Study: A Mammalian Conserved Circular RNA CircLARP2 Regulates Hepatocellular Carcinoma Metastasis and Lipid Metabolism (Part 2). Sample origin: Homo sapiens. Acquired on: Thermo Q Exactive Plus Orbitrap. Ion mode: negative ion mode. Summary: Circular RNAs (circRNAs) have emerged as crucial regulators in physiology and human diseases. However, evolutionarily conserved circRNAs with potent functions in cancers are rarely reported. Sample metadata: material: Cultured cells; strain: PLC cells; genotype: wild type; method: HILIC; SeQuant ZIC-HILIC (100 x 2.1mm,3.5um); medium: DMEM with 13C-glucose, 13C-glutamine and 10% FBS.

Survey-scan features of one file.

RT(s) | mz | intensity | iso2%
28 | 118.030 | 3.0e5 | -
32 | 320.886 | 5.2e5 | -
32 | 310.857 | 1.6e5 | -
32 | 304.908 | 4.6e5 | 20
32 | 159.979 | 2.1e5 | -
32 | 288.936 | 2.0e5 | -
32 | 146.961 | 3.9e5 | -
32 | 149.937 | 2.0e5 | -
32 | 148.950 | 1.9e5 | -
32 | 272.959 | 1.6e5 | -
32 | 168.836 | 1.0e6 | -
32 | 130.983 | 5.1e5 | 16
32 | 164.927 | 2.5e5 | -
32 | 275.906 | 2.4e5 | -
32 | 294.880 | 2.2e5 | -
32 | 154.933 | 1.9e5 | -
32 | 114.989 | 1.8e5 | -
33 | 136.872 | 4.0e5 | -
33 | 180.862 | 1.6e5 | -
33 | 232.764 | 2.3e5 | -
33 | 472.833 | 2.0e5 | -
33 | 136.863 | 9.9e5 | -
33 | 226.966 | 7.5e5 | -
33 | 242.943 | 4.1e5 | -
33 | 310.931 | 2.7e5 | -
33 | 198.923 | 1.9e5 | -
33 | 234.761 | 1.8e5 | -
33 | 192.929 | 1.8e5 | -
33 | 193.926 | 1.7e5 | -
33 | 362.941 | 6.5e5 | -
33 | 127.015 | 6.4e5 | -
33 | 365.888 | 6.1e5 | -
33 | 294.953 | 5.3e5 | -
33 | 402.885 | 4.4e5 | -
33 | 397.888 | 4.0e5 | -
33 | 378.918 | 2.9e5 | -
33 | 371.901 | 2.9e5 | -
33 | 433.875 | 2.9e5 | -
33 | 297.900 | 2.6e5 | -
33 | 439.888 | 2.5e5 | -
33 | 501.863 | 2.5e5 | -
33 | 514.893 | 2.2e5 | -
33 | 329.901 | 2.1e5 | -
33 | 404.881 | 2.1e5 | -
33 | 446.906 | 1.9e5 | -
33 | 334.897 | 1.8e5 | -
33 | 430.928 | 1.7e5 | -
33 | 406.880 | 1.6e5 | -
33 | 582.882 | 1.6e5 | -
33 | 334.911 | 1.6e5 | -
34 | 530.865 | 9.2e5 | -
34 | 666.840 | 7.9e5 | -
34 | 734.828 | 6.3e5 | -
34 | 802.815 | 3.4e5 | -
34 | 797.838 | 2.8e5 | -
34 | 392.895 | 2.7e5 | -
34 | 967.806 | 2.5e5 | -
34 | 100.905 | 2.3e5 | -
34 | 569.850 | 2.2e5 | -
34 | 254.917 | 1.7e5 | -
34 | 410.864 | 1.6e5 | -
34 | 507.875 | 1.6e5 | -
34 | 324.908 | 1.6e5 | -
34 | 512.878 | 5.3e5 | -
34 | 899.820 | 4.5e5 | -
34 | 865.825 | 4.1e5 | -
34 | 870.802 | 2.4e5 | -
34 | 579.872 | 1.5e5 | -
34 | 933.812 | 3.8e5 | -
34 | 788.845 | 2.6e5 | -
34 | 222.049 | 2.0e5 | -
35 | 809.336 | 6.4e5 | -
35 | 691.380 | 6.0e5 | -
35 | 957.815 | 4.3e5 | -
35 | 105.936 | 4.0e5 | -
35 | 371.024 | 4.0e5 | -
35 | 923.822 | 3.4e5 | -
35 | 873.812 | 3.3e5 | -
35 | 941.798 | 2.2e5 | -
35 | 940.796 | 2.0e5 | -
35 | 938.789 | 1.6e5 | -
35 | 877.322 | 9.5e5 | -
35 | 979.304 | 8.2e5 | -
35 | 733.361 | 7.9e5 | -
35 | 952.797 | 5.8e5 | -
35 | 706.853 | 3.0e5 | -
35 | 945.311 | 9.4e5 | -
35 | 484.870 | 8.6e5 | -
35 | 911.318 | 7.7e5 | -
35 | 843.330 | 7.4e5 | -
35 | 816.821 | 6.9e5 | -
35 | 884.809 | 6.5e5 | -
35 | 699.367 | 4.2e5 | -
35 | 897.814 | 3.9e5 | -
35 | 622.844 | 3.8e5 | -
35 | 554.858 | 3.3e5 | -
35 | 196.947 | 3.2e5 | -
35 | 975.792 | 2.2e5 | -
35 | 885.310 | 1.9e5 | -
35 | 829.827 | 8.3e5 | -
